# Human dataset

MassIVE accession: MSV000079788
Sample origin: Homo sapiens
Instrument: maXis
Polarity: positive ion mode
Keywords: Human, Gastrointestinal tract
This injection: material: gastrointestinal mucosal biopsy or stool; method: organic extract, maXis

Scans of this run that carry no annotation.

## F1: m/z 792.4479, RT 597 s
{95.0739, 4} {109.0849, 3} {111.1010, 5} {121.0819, 4} {123.0962, 4} {124.9810, 5} {135.0982, 3} {184.0472, 100} {185.0502, 12} {186.0510, 6} {247.2080, 4} {265.2129, 10} {267.2289, 4} {339.2404, 7} {341.2581, 13} {352.2343, 10} {354.2542, 4} {604.4569, 5} {605.4611, 98} {606.4661, 38} {607.4684, 12} {789.4980, 6}

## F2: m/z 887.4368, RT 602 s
{109.0936, 7} {115.0382, 10} {119.0484, 9} {124.0753, 7} {133.0796, 7} {137.1135, 11} {139.0663, 7} {167.0628, 7} {172.0891, 7} {179.0841, 7} {184.0483, 23} {189.0995, 7} {203.1497, 16} {266.9597, 9} {267.2241, 10} {269.1830, 8} {271.2101, 7} {282.9785, 30} {283.9574, 7} {317.0628, 7} {339.2407, 10} {340.2461, 7} {341.2562, 65} {341.3168, 8} {342.2616, 29} {377.0823, 7} {605.4679, 16} {606.4691, 7} {625.4356, 8} {627.4471, 100} {628.4438, 54} {629.4656, 48} {630.4625, 11} {661.2237, 13} {704.5839, 7} {885.4226, 11}

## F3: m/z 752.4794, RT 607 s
{95.0734, 12} {114.0782, 12} {119.0728, 10} {121.0881, 11} {129.0422, 8} {131.0785, 7} {133.0868, 8} {138.0375, 11} {147.1039, 14} {159.0596, 7} {163.0861, 9} {163.1304, 8} {171.0982, 11} {184.0545, 100} {185.0567, 16} {186.0576, 12} {189.1621, 7} {203.1609, 14} {204.0631, 18} {226.0223, 8} {264.2398, 15} {294.2810, 14} {307.2652, 10} {330.2918, 8} {331.2425, 7} {347.3176, 8} {361.2387, 48} {362.2394, 11} {363.2520, 36} {364.2556, 8} {392.2557, 16} {393.2514, 8} {418.8528, 7} {592.4998, 8} {613.4928, 19} {748.5266, 8}

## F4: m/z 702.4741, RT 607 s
{95.9456, 6} {107.0717, 10} {109.0923, 7} {123.0293, 6} {124.9870, 6} {125.1298, 6} {127.1456, 6} {137.1354, 7} {177.0648, 6} {181.0998, 6} {184.0542, 99} {210.9814, 6} {214.0121, 6} {224.1138, 6} {247.2239, 6} {266.2555, 6} {307.2691, 6} {311.2316, 6} {313.2379, 26} {339.2569, 42} {340.2601, 18} {348.7823, 9} {364.2230, 10} {392.2430, 8} {415.8115, 6} {438.2509, 6} {476.7407, 6} {562.4683, 8} {563.4850, 11} {623.2732, 7} {659.0667, 7} {659.2175, 100} {659.3632, 11} {660.2258, 48} {661.2252, 17} {702.4743, 6}

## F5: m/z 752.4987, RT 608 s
{95.0787, 12} {121.0969, 12} {131.0758, 10} {138.0461, 15} {149.1225, 14} {168.0559, 12} {171.1037, 14} {179.0947, 11} {184.0587, 100} {185.0588, 16} {186.0617, 18} {187.1369, 9} {191.1635, 17} {199.1294, 15} {205.1827, 14} {216.1651, 10} {264.2468, 14} {294.2852, 21} {307.2746, 17} {311.3673, 10} {337.2485, 9} {339.2688, 10} {342.2833, 9} {361.2403, 60} {362.2525, 25} {363.2594, 28} {365.2632, 18} {365.2955, 12} {392.2608, 29} {578.4810, 10} {589.4875, 9} {611.4984, 19} {612.4926, 13} {613.4980, 13} {614.5079, 13} {648.6111, 13}

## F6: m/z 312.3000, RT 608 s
{102.0903, 10} {114.0770, 9} {116.0987, 6} {116.9678, 8} {118.9712, 8} {130.0855, 8} {133.9680, 7} {137.1201, 8} {138.9928, 7} {142.9884, 7} {145.0901, 7} {149.9837, 8} {154.9982, 9} {164.1061, 7} {171.0764, 7} {172.1180, 8} {174.8880, 7} {175.1325, 8} {186.1647, 9} {187.9671, 7} {188.8647, 7} {191.0619, 7} {195.9113, 9} {207.8191, 7} {218.8444, 7} {240.0901, 8} {241.0705, 8} {255.1106, 8} {256.2360, 8} {261.8565, 9} {262.9544, 11} {284.2722, 8} {308.1419, 16} {310.2764, 13} {310.7469, 8} {312.3004, 100}

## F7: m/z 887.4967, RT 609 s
{91.0452, 10} {97.0970, 7} {119.0779, 10} {121.0922, 9} {123.1055, 14} {133.0862, 7} {137.1230, 6} {147.1034, 11} {157.0885, 7} {163.1475, 5} {184.0586, 28} {189.1464, 6} {190.1480, 5} {203.1637, 20} {264.2227, 6} {267.2527, 11} {269.2016, 12} {270.2132, 9} {282.9947, 17} {283.9699, 10} {288.2033, 5} {341.2761, 46} {342.2833, 17} {343.2314, 6} {343.2905, 11} {363.2679, 6} {429.0235, 5} {546.3569, 6} {606.5110, 9} {626.4586, 6} {627.4850, 100} {628.4895, 33} {629.4958, 35} {629.6259, 8} {630.4977, 16} {705.5033, 6}

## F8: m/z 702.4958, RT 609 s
{95.0790, 8} {104.0973, 5} {108.0399, 5} {123.1078, 6} {124.9953, 7} {129.0934, 6} {135.1052, 6} {150.8530, 5} {169.0485, 5} {184.0592, 100} {185.0636, 9} {207.9874, 5} {247.2242, 5} {264.2464, 7} {265.2322, 5} {267.1444, 5} {268.2455, 6} {279.2445, 14} {313.2568, 10} {314.2468, 8} {337.2576, 6} {339.2665, 47} {340.2726, 18} {364.2401, 8} {392.3880, 5} {473.4931, 5} {561.4781, 10} {563.4994, 12} {564.5068, 6} {602.3515, 5} {606.5052, 6} {607.4112, 5} {630.0399, 5} {659.2438, 45} {660.2380, 16} {661.2383, 11}

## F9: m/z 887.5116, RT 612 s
{119.0783, 10} {120.0819, 9} {125.0860, 10} {135.1089, 8} {147.1103, 8} {155.0033, 11} {161.1272, 9} {177.1577, 12} {181.1180, 8} {184.0619, 30} {203.1664, 12} {217.1467, 10} {267.2537, 13} {269.2116, 11} {281.9850, 9} {283.0056, 18} {283.9799, 9} {287.2153, 10} {305.9662, 15} {306.9638, 8} {307.9622, 9} {341.2850, 56} {342.3270, 10} {343.3024, 11} {395.2835, 10} {605.5076, 18} {607.5121, 10} {625.4709, 11} {627.4960, 100} {627.6287, 11} {628.4980, 44} {628.6088, 8} {628.6601, 9} {629.5115, 25} {630.5149, 10} {887.5247, 9}

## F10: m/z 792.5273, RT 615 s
{95.0814, 4} {109.0953, 3} {135.1106, 3} {184.0637, 100} {185.0672, 12} {186.0702, 3} {265.2385, 5} {341.2843, 5} {352.2661, 9} {354.2760, 3} {605.5200, 58} {606.5222, 26} {607.5234, 8} {789.5771, 3} {790.5777, 4}

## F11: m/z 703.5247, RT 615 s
{111.1078, 7} {124.9937, 4} {125.1230, 4} {151.1317, 4} {181.0123, 4} {184.0634, 100} {185.0679, 7} {245.2148, 4} {267.1425, 4} {279.2505, 13} {281.2650, 6} {289.2954, 4} {307.2863, 6} {308.2829, 6} {311.2407, 5} {313.2596, 6} {314.2678, 7} {314.3290, 5} {336.9336, 4} {338.2191, 4} {339.2733, 48} {340.2794, 9} {341.2731, 6} {342.2852, 5} {353.1916, 5} {364.2436, 10} {393.2812, 4} {400.2318, 4} {446.4132, 4} {464.6717, 4} {561.4953, 10} {563.4932, 6} {564.5070, 8} {565.5301, 4} {659.2424, 8} {660.2586, 8}

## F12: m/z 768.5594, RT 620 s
{111.1132, 4} {124.9925, 5} {146.9759, 11} {184.0665, 100} {185.0709, 10} {219.2066, 3} {339.2749, 3} {389.2962, 3} {416.1216, 3} {563.5330, 7} {627.5237, 4} {629.5270, 3} {631.5514, 3} {709.4865, 14} {710.4924, 5} {711.4951, 4} {766.5366, 4} {768.5613, 12}

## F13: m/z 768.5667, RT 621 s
{146.9762, 9} {161.0901, 5} {163.1014, 3} {184.0680, 100} {185.0706, 5} {186.0693, 10} {563.5162, 4} {579.5195, 4} {627.5082, 4} {709.4880, 9} {710.4923, 6} {766.5220, 4} {768.5681, 4}

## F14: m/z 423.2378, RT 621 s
{128.9574, 17} {129.9673, 27} {140.9754, 22} {142.9945, 25} {152.9949, 18} {153.0174, 22} {156.9761, 29} {158.9898, 41} {169.0459, 28} {170.9890, 100} {173.0048, 54} {174.0093, 15} {174.9850, 79} {176.9815, 19} {181.0492, 27} {183.0294, 16} {183.0637, 16} {185.0055, 44} {186.9738, 28} {187.0025, 20} {187.0218, 16} {188.9991, 51} {190.9949, 30} {191.0276, 18} {195.0623, 26} {199.0213, 30} {203.0174, 34} {209.0752, 23} {233.0420, 15} {237.1106, 15} {267.0734, 16} {272.1513, 17} {341.1838, 33} {359.2006, 28} {360.1876, 17} {377.2053, 17}

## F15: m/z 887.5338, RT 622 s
{97.0596, 8} {105.0682, 9} {108.0856, 8} {119.0842, 10} {121.0973, 20} {133.0972, 9} {145.0984, 10} {146.9781, 14} {184.0662, 37} {185.1322, 9} {203.0801, 9} {203.1710, 12} {247.2301, 13} {265.9716, 10} {267.2600, 12} {270.2236, 9} {283.0095, 28} {283.9922, 12} {321.2494, 8} {341.2950, 52} {342.2999, 13} {474.2261, 8} {504.3260, 10} {514.2135, 8} {583.3106, 8} {603.5032, 9} {603.5454, 10} {604.5259, 19} {605.5245, 8} {606.5187, 12} {626.4929, 8} {627.5121, 100} {627.6281, 11} {628.5153, 54} {629.5297, 21} {885.4866, 11}

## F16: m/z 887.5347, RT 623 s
{91.0497, 7} {104.1099, 7} {105.0674, 7} {111.1153, 6} {119.0841, 8} {137.0590, 7} {145.0927, 9} {149.1282, 7} {169.1922, 10} {182.0957, 7} {184.0641, 26} {203.1767, 17} {240.9929, 6} {252.9404, 7} {269.2364, 9} {270.2177, 12} {282.0051, 7} {282.9706, 8} {283.0115, 17} {283.9854, 11} {285.9913, 6} {312.0179, 6} {341.2950, 55} {342.3038, 16} {366.1346, 8} {395.3008, 13} {429.3082, 7} {606.5272, 10} {625.5001, 8} {627.5112, 100} {628.5187, 45} {629.5264, 32} {629.5987, 9} {630.5330, 11} {722.8659, 7} {887.5405, 7}

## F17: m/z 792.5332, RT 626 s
{184.0651, 100} {185.0681, 16} {186.0692, 6} {247.2294, 3} {265.2378, 5} {339.2728, 4} {341.2874, 5} {352.2702, 5} {354.2850, 3} {605.5225, 53} {606.5259, 28} {607.5262, 7} {789.5767, 3} {790.5885, 4}

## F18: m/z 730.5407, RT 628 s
{47.9229, 3} {107.0815, 4} {111.0762, 6} {123.1117, 4} {124.9947, 4} {127.1642, 4} {137.1308, 6} {143.1355, 5} {153.1191, 5} {184.0660, 100} {242.0990, 4} {255.1527, 4} {294.3069, 8} {296.2896, 5} {307.2806, 6} {308.2825, 5} {309.2826, 4} {337.2592, 21} {338.2655, 9} {339.2747, 47} {340.2746, 6} {341.2945, 5} {351.2720, 4} {365.2027, 5} {368.3115, 4} {390.2584, 5} {392.2766, 6} {393.2807, 11} {466.3123, 4} {564.3547, 4} {587.5220, 6} {588.5200, 5} {589.5275, 8} {590.5378, 7} {591.5465, 9} {592.5172, 4}

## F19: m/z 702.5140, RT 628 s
{98.9810, 6} {111.0804, 5} {121.0936, 5} {123.0799, 6} {164.1452, 5} {167.1342, 5} {184.0665, 100} {185.0688, 13} {201.9799, 5} {205.1903, 5} {238.1288, 5} {247.2314, 5} {267.2733, 5} {268.2477, 6} {279.2511, 7} {321.2132, 5} {323.2756, 6} {327.2202, 5} {338.1771, 7} {339.2761, 41} {339.6797, 6} {340.2804, 24} {348.1682, 6} {357.1903, 8} {386.0850, 5} {390.2557, 5} {408.2905, 5} {417.4099, 5} {419.8623, 6} {446.3126, 5} {454.2464, 6} {518.3665, 7} {559.5767, 5} {561.4952, 11} {563.5173, 8} {659.2720, 9}

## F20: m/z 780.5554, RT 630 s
{95.0475, 6} {109.0923, 12} {119.0986, 6} {121.0969, 8} {133.0925, 9} {146.9758, 28} {149.1232, 11} {167.0307, 11} {171.1391, 7} {173.1274, 8} {184.0634, 100} {185.0660, 11} {186.0726, 8} {203.1703, 9} {204.0805, 9} {245.1288, 7} {264.2645, 8} {274.0713, 13} {307.1303, 7} {353.0345, 6} {361.2537, 24} {363.2749, 8} {387.2684, 7} {389.2831, 34} {392.2675, 8} {459.2823, 7} {479.3476, 7} {494.3378, 7} {561.1737, 7} {577.4938, 16} {578.4817, 9} {599.4636, 9} {641.5598, 18} {642.5644, 8} {723.4619, 11} {724.4714, 13}

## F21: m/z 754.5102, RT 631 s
{93.0640, 12} {117.0642, 8} {118.0799, 8} {121.0879, 13} {131.0778, 9} {135.1081, 12} {144.0555, 9} {156.1140, 8} {157.0851, 13} {161.1174, 9} {175.1344, 9} {184.0586, 100} {204.0690, 10} {295.2878, 11} {311.1190, 11} {312.3087, 9} {330.2573, 14} {337.2449, 11} {339.2690, 10} {361.2448, 48} {361.3055, 11} {362.2469, 12} {363.2593, 25} {364.2657, 10} {367.2926, 10} {389.2679, 8} {392.1921, 9} {392.2625, 18} {393.2684, 10} {611.4832, 11} {612.4874, 8} {613.5075, 18} {614.5085, 15} {615.5275, 10} {697.4127, 9} {754.5154, 9}

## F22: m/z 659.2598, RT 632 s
{74.0288, 3} {88.9094, 3} {144.0504, 3} {145.0489, 3} {153.0689, 2} {157.0653, 2} {161.1150, 3} {173.0733, 3} {177.1131, 3} {184.0570, 8} {204.0675, 3} {239.7627, 3} {260.7179, 3} {268.0834, 3} {268.2397, 3} {274.0688, 2} {277.0317, 3} {327.1831, 3} {339.1881, 3} {353.1502, 2} {355.0705, 3} {355.1754, 3} {364.1960, 3} {403.1399, 3} {419.1787, 3} {443.0946, 3} {447.7005, 3} {448.1885, 2} {471.0891, 2} {476.2871, 3} {491.2205, 3} {523.1782, 2} {559.3302, 3} {611.7772, 2} {638.2818, 3} {659.2593, 100}

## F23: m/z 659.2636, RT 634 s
{65.0136, 3} {123.1054, 3} {125.0826, 3} {138.0560, 3} {178.0367, 4} {184.0594, 13} {193.1819, 3} {204.0693, 4} {215.1187, 3} {221.1306, 3} {264.2374, 9} {264.2613, 4} {275.2278, 3} {294.0958, 3} {320.9782, 3} {321.2277, 3} {323.9085, 3} {327.2115, 4} {330.1484, 3} {333.2508, 3} {336.1563, 3} {349.9836, 4} {354.1624, 3} {363.8811, 3} {410.7462, 3} {429.1687, 3} {444.2545, 3} {483.1093, 3} {498.9207, 3} {504.2984, 3} {504.4100, 3} {513.6570, 4} {595.2014, 3} {606.5048, 3} {657.3470, 3} {659.2645, 100}

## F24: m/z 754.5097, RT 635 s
{119.0744, 13} {121.0911, 13} {124.9874, 13} {145.0842, 8} {146.9700, 12} {159.0970, 10} {163.0991, 11} {171.0998, 9} {175.1342, 11} {184.0581, 100} {186.0612, 9} {194.9568, 9} {203.1608, 13} {204.0665, 18} {264.2467, 9} {294.2874, 15} {307.2725, 9} {312.2882, 8} {330.2360, 8} {332.2694, 9} {337.2463, 10} {339.2559, 11} {361.2423, 64} {362.2446, 10} {363.2587, 14} {364.2616, 14} {392.2520, 18} {394.3070, 9} {418.3098, 9} {420.2756, 11} {611.4917, 13} {612.4924, 11} {613.5048, 24} {614.5107, 23} {615.5131, 18} {752.3464, 11}

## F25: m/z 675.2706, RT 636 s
{95.0787, 8} {107.0786, 5} {109.0958, 7} {111.0689, 5} {111.1092, 7} {123.1074, 6} {128.0939, 7} {135.1020, 10} {149.1201, 9} {156.1271, 10} {163.1327, 6} {177.1533, 8} {184.0624, 14} {184.0948, 6} {198.1687, 7} {205.1751, 5} {207.1939, 6} {208.2338, 5} {226.1976, 6} {240.2164, 6} {254.2304, 7} {264.2509, 6} {268.2513, 5} {296.2766, 6} {303.2832, 10} {321.2919, 27} {322.3012, 7} {337.1516, 7} {338.3162, 62} {339.3215, 20} {340.3329, 5} {394.2365, 5} {619.2036, 6} {643.2546, 5} {655.3021, 6} {675.2711, 100}

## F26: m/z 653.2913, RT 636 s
{124.9969, 5} {133.0735, 4} {135.1104, 4} {184.0632, 22} {215.0988, 5} {216.9657, 5} {227.0695, 5} {255.0540, 7} {255.1025, 4} {264.2509, 4} {281.1118, 8} {283.1262, 7} {293.0278, 5} {297.1055, 11} {309.1400, 5} {311.1234, 4} {317.2001, 4} {321.2113, 5} {351.2249, 6} {353.1605, 20} {354.1684, 6} {367.1740, 6} {368.1810, 12} {383.2518, 4} {385.1823, 8} {447.1349, 10} {458.7012, 4} {479.3149, 5} {525.1846, 7} {581.2399, 6} {595.2172, 6} {597.2249, 14} {598.2313, 8} {637.2956, 21} {638.3033, 6} {653.2897, 100}

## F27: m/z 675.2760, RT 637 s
{97.0957, 6} {109.0935, 4} {121.0950, 5} {123.1133, 7} {125.1246, 7} {128.1012, 10} {135.1070, 14} {149.1240, 4} {153.1150, 6} {170.1445, 5} {177.1482, 5} {181.1442, 4} {184.1595, 5} {191.1630, 6} {219.1962, 5} {221.2067, 5} {226.1938, 5} {254.2355, 4} {262.1761, 4} {282.2622, 4} {296.2756, 5} {304.2905, 7} {321.2967, 23} {331.1609, 4} {337.3058, 4} {338.3210, 100} {339.1702, 4} {339.3228, 18} {367.1794, 4} {368.6561, 4} {374.1761, 5} {407.1638, 5} {619.2352, 6} {643.2614, 4} {644.2413, 5} {675.2737, 77}

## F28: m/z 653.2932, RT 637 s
{155.0947, 13} {155.1195, 8} {159.0753, 8} {181.0718, 8} {184.0620, 34} {185.0683, 13} {224.0836, 9} {235.1579, 9} {237.0586, 7} {281.1168, 10} {297.1888, 10} {311.1125, 11} {315.1437, 8} {335.0244, 8} {337.1773, 9} {338.9652, 8} {353.1648, 29} {354.1624, 8} {365.2901, 7} {367.1810, 15} {385.2088, 11} {447.1426, 13} {449.9852, 7} {496.3473, 10} {525.2026, 8} {541.1907, 13} {581.2585, 9} {582.2622, 8} {583.2421, 8} {596.3021, 8} {597.2365, 32} {597.3995, 8} {598.2362, 8} {637.3076, 27} {638.3179, 8} {653.2951, 100}

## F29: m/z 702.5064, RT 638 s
{109.0971, 8} {135.1106, 5} {184.0639, 100} {185.0679, 7} {190.1146, 6} {241.0182, 6} {257.2314, 6} {266.2398, 8} {266.2670, 13} {267.0123, 6} {279.1651, 7} {279.2576, 13} {282.2645, 6} {285.2255, 8} {308.2825, 7} {311.2422, 7} {313.2596, 14} {336.0873, 5} {338.1795, 7} {339.2711, 63} {340.2728, 12} {360.3070, 10} {361.3033, 8} {362.3137, 7} {364.2372, 6} {393.1613, 21} {394.1693, 13} {418.1402, 6} {439.1185, 21} {439.3191, 5} {561.4789, 5} {563.5030, 15} {641.7590, 8} {653.2946, 8} {654.3053, 13} {655.3154, 12}

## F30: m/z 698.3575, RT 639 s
{91.9621, 14} {147.1120, 14} {151.1364, 11} {171.1285, 14} {184.0627, 47} {213.0376, 13} {225.0479, 15} {241.0521, 12} {248.1585, 11} {264.2506, 20} {265.2493, 11} {266.2626, 18} {285.9006, 11} {315.1230, 22} {337.2544, 11} {339.2690, 31} {353.1700, 24} {359.2066, 13} {360.3032, 95} {361.0826, 16} {361.2987, 32} {363.3132, 13} {364.2379, 17} {392.0165, 13} {398.9895, 16} {417.1355, 25} {462.4416, 13} {515.3376, 11} {623.2735, 14} {624.1715, 12} {624.2891, 24} {653.3009, 100} {653.3909, 11} {654.3088, 57} {655.3120, 13} {655.3859, 14}

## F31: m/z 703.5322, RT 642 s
{86.0435, 3} {111.1136, 4} {121.0897, 7} {124.9963, 8} {151.1327, 4} {179.1357, 3} {184.0639, 100} {185.0674, 7} {221.0332, 4} {247.2375, 5} {265.2426, 4} {266.2720, 5} {279.2569, 4} {293.1473, 4} {302.9614, 4} {307.2790, 4} {313.2602, 6} {337.2460, 7} {338.1708, 5} {339.2717, 30} {340.2795, 8} {341.2853, 4} {363.2257, 4} {364.2411, 4} {393.1654, 10} {393.2208, 4} {397.2554, 4} {439.1215, 5} {440.1195, 4} {448.7290, 4} {563.5175, 6} {565.5143, 5} {605.5208, 4} {645.2732, 4} {655.3112, 5} {661.2713, 4}

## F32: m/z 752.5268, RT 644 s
{124.9939, 11} {129.0497, 15} {135.1083, 10} {138.0450, 7} {146.9717, 6} {159.1157, 7} {161.1254, 11} {184.0654, 100} {185.0667, 18} {186.0679, 11} {187.9986, 6} {203.1731, 8} {264.2560, 15} {269.2122, 7} {291.1947, 7} {294.3016, 9} {307.2825, 23} {330.2592, 9} {332.2836, 7} {337.2633, 17} {338.2612, 10} {361.2584, 22} {362.2667, 12} {363.2771, 29} {364.2761, 8} {390.2870, 10} {392.2771, 12} {465.4308, 7} {466.3147, 7} {566.4675, 8} {577.4943, 11} {608.5338, 8} {611.5046, 8} {613.5285, 13} {614.5377, 9} {750.4767, 8}

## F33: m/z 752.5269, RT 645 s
{95.0803, 15} {113.1258, 9} {124.9949, 11} {129.0463, 11} {133.0940, 16} {135.1116, 11} {168.0597, 11} {184.0653, 100} {185.0680, 21} {185.1274, 12} {186.0689, 15} {203.1668, 11} {204.0734, 16} {264.2621, 9} {294.3074, 15} {307.2856, 11} {308.2911, 9} {327.1714, 12} {330.2669, 10} {337.2626, 14} {342.2906, 11} {361.2598, 52} {362.2631, 15} {363.2693, 37} {364.2752, 11} {365.2939, 8} {389.2914, 8} {392.2724, 20} {414.4094, 9} {451.2553, 13} {466.2948, 9} {579.4801, 9} {611.5014, 9} {611.5317, 9} {613.5287, 18} {614.5216, 11}

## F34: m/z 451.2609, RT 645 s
{95.0943, 12} {111.0823, 10} {114.0837, 19} {114.1025, 10} {139.1078, 14} {151.0987, 11} {163.0010, 10} {163.0263, 10} {169.0192, 14} {179.1280, 10} {195.9265, 13} {197.0382, 12} {197.9405, 11} {198.0188, 11} {202.9864, 10} {205.0818, 11} {210.9933, 10} {223.0833, 10} {233.0851, 11} {235.0100, 10} {236.0166, 14} {238.0425, 11} {240.0739, 10} {253.1170, 11} {271.2015, 10} {280.0651, 10} {283.2710, 11} {293.0354, 10} {294.2616, 12} {308.9418, 11} {341.2849, 10} {389.0583, 10} {391.2805, 11} {403.2448, 12} {449.3672, 13} {451.2621, 100}

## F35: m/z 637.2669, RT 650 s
{97.0959, 3} {111.0430, 3} {115.0519, 4} {123.0767, 4} {141.0631, 3} {147.1048, 5} {169.0658, 3} {184.0618, 11} {190.1602, 4} {197.1188, 4} {227.0316, 6} {227.0669, 4} {231.0659, 4} {241.1786, 5} {251.0651, 4} {268.2794, 5} {271.1946, 7} {287.1204, 4} {290.0242, 4} {295.0889, 6} {302.1414, 5} {317.2516, 3} {353.1616, 5} {364.0466, 4} {369.1577, 4} {384.9741, 4} {387.6620, 4} {411.8944, 4} {448.8958, 4} {449.1233, 20} {450.1323, 8} {452.8335, 5} {490.4155, 5} {581.2106, 18} {582.2125, 4} {637.2710, 100}

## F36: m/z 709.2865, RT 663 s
{88.0027, 5} {125.0040, 9} {141.1719, 6} {142.0968, 5} {149.1000, 5} {158.0783, 6} {171.1227, 5} {184.0752, 100} {185.0807, 15} {186.0789, 11} {196.1401, 5} {259.1685, 5} {291.2367, 5} {296.0496, 5} {317.1138, 5} {341.3055, 5} {352.9611, 5} {365.2594, 5} {384.8325, 6} {388.9397, 5} {389.1511, 7} {390.1579, 5} {394.2896, 5} {407.3239, 5} {413.8246, 5} {434.2277, 5} {465.7591, 6} {482.3561, 5} {506.3528, 7} {525.4180, 5} {565.5460, 14} {577.1651, 5} {608.1890, 5} {634.2327, 6} {690.3001, 7} {709.2856, 35}

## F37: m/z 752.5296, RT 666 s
{107.0816, 12} {121.1006, 8} {123.1149, 6} {129.8238, 5} {131.0869, 6} {135.1144, 8} {135.1405, 5} {136.1157, 5} {139.1419, 5} {145.0977, 6} {155.1015, 6} {163.1398, 7} {164.0318, 8} {184.0670, 100} {185.0696, 15} {186.0692, 6} {201.1564, 6} {267.2562, 6} {271.2346, 6} {283.2098, 6} {289.2732, 7} {307.2888, 12} {310.3058, 6} {326.2509, 6} {337.2600, 9} {361.2606, 40} {362.2640, 8} {363.2770, 16} {392.2796, 26} {393.2827, 9} {466.3101, 7} {578.5092, 8} {608.5267, 10} {612.5410, 6} {613.5288, 7} {651.6238, 9}

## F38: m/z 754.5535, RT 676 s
{91.0500, 7} {95.0844, 7} {107.0834, 13} {121.1000, 10} {129.0516, 8} {131.0873, 7} {138.0538, 10} {146.9788, 17} {157.0963, 7} {163.9971, 6} {165.0047, 6} {168.0600, 13} {184.0678, 100} {187.1452, 7} {203.1744, 9} {209.7660, 7} {274.0881, 7} {274.1210, 7} {294.3066, 10} {307.2903, 11} {337.2664, 23} {339.2820, 15} {361.2643, 34} {362.2674, 12} {363.2813, 34} {364.2814, 8} {365.2798, 10} {392.2825, 8} {420.3145, 12} {435.2900, 7} {494.3507, 7} {551.4996, 10} {569.4431, 11} {613.5389, 12} {614.5162, 12} {615.5547, 13}

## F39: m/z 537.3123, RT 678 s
{95.0507, 4} {104.1093, 3} {112.9984, 4} {125.0054, 4} {140.9945, 3} {167.0078, 3} {169.0216, 4} {169.0769, 3} {181.0256, 3} {183.0236, 4} {192.1872, 4} {198.0596, 3} {201.0867, 4} {209.0940, 4} {225.0346, 4} {227.0548, 3} {256.2542, 3} {259.1199, 4} {261.9401, 3} {264.2662, 6} {303.2333, 4} {309.2511, 4} {313.2630, 3} {356.8886, 3} {363.3578, 4} {365.1826, 3} {396.9157, 3} {450.9785, 3} {452.2585, 3} {453.3371, 4} {460.2705, 3} {479.3213, 3} {493.4192, 4} {497.2811, 4} {533.8248, 4} {537.3124, 100}

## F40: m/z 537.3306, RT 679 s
{121.1066, 3} {140.0730, 3} {143.1124, 3} {147.1376, 2} {153.1314, 2} {155.0140, 2} {181.0315, 2} {190.1706, 2} {206.1364, 3} {207.9469, 3} {213.1211, 2} {215.1719, 2} {252.2817, 2} {274.1093, 2} {279.2873, 2} {284.3076, 4} {309.2716, 3} {343.1703, 2} {349.1627, 4} {351.0808, 2} {372.9272, 2} {377.1193, 2} {385.3473, 2} {392.9782, 2} {395.9866, 2} {404.2370, 2} {425.4667, 2} {428.3211, 2} {429.0125, 3} {454.3724, 2} {461.2582, 2} {467.3146, 3} {524.7917, 2} {525.3292, 2} {531.6124, 2} {537.3309, 100}
